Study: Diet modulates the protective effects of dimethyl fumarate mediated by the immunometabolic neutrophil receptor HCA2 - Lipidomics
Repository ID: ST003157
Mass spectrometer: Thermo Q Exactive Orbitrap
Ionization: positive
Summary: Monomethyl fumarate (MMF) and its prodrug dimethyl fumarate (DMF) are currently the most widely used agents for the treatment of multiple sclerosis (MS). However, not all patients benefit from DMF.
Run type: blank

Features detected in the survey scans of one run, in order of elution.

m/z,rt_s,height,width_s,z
250.176,92,7.6e4,12,1
267.095,92,5.6e4,10,1
673.208,92,3.4e4,12,1
398.157,92,3.1e4,12,1
381.186,92,3.1e4,12,-
427.041,92,2.9e4,10,-
397.053,92,2.8e4,10,-
311.103,92,2.4e4,10,-
413.025,92,2.3e4,9,-
521.158,92,2.2e4,7,-
357.129,92,2.1e4,12,-
641.159,92,2.1e4,7,-
409.160,93,1.7e5,10,1
306.289,93,8.0e4,13,1
361.233,93,4.7e4,12,1
668.252,93,3.6e4,12,1
425.134,93,3.5e4,10,1
339.251,93,2.9e4,9,-
345.038,93,2.9e4,9,-
261.109,93,2.6e4,10,-
277.076,93,2.3e4,8,-
411.068,93,2.2e4,10,-
481.013,93,2.2e4,9,-
387.178,95,2.2e5,10,1
335.147,95,2.0e5,10,1
432.236,95,5.4e4,9,1
507.197,95,3.9e4,12,1
502.242,95,3.2e4,10,-
301.074,95,3.0e4,9,-
310.234,95,2.9e4,12,-
793.240,95,2.8e4,13,1
295.072,95,2.4e4,17,-
317.137,96,6.4e4,12,1
363.179,96,5.5e4,10,1
320.148,96,3.3e4,10,1
507.218,96,3.0e4,11,1
352.244,96,2.8e4,10,1
274.190,96,2.1e4,9,-
280.187,98,4.5e4,10,-
349.163,98,2.2e4,14,1
264.195,99,1.8e5,10,1
446.237,99,2.2e4,11,-
435.198,101,8.1e4,13,1
279.115,101,8.0e4,10,1
415.210,101,3.1e4,10,1
419.239,102,1.1e5,11,1
435.213,102,2.3e4,11,1
303.122,103,5.3e4,13,1
341.195,103,2.7e4,14,-
403.172,103,2.5e4,10,1
267.122,103,2.5e4,11,-
395.205,103,2.3e4,14,-
337.104,105,5.3e4,9,1
343.295,106,2.3e5,10,1
365.276,106,1.3e5,9,1
504.279,106,3.7e4,12,1
364.245,106,3.2e4,10,1
272.258,108,9.2e4,9,1
304.299,111,6.2e4,13,1
285.094,111,5.8e4,10,1
322.179,112,2.8e4,12,-
561.230,114,4.8e4,11,1
556.274,115,4.3e4,14,1
278.210,115,3.9e4,11,1
367.237,116,1.5e5,8,1
453.116,116,4.4e4,11,1
535.119,116,3.0e4,13,1
323.158,118,2.4e5,11,1
401.101,118,6.2e4,11,1
391.145,118,4.8e4,11,1
385.129,118,4.6e4,11,1
467.132,118,3.8e4,11,1
459.133,118,3.6e4,13,1
685.298,118,3.5e4,8,1
483.104,118,3.4e4,11,1
673.266,118,3.3e4,10,1
623.328,118,3.1e4,10,1
691.315,118,3.1e4,8,1
537.076,118,3.0e4,11,1
415.116,118,2.9e4,11,-
399.144,118,2.9e4,11,1
426.155,118,2.6e4,11,-
617.310,118,2.5e4,10,1
753.285,118,2.5e4,9,1
358.168,118,2.5e4,11,-
769.257,118,2.4e4,8,1
633.283,118,2.4e4,8,-
905.448,118,2.2e4,7,1
395.205,119,1.4e5,11,1
599.262,119,1.1e5,8,1
611.295,119,9.0e4,10,1
352.152,119,6.2e4,10,1
621.250,119,5.5e4,7,1
679.282,119,3.7e4,10,1
447.100,119,3.4e4,11,1
605.277,119,3.1e4,10,1
689.238,119,3.0e4,10,-
469.089,119,2.6e4,11,1
701.271,119,2.4e4,8,1
403.133,119,2.2e4,8,-
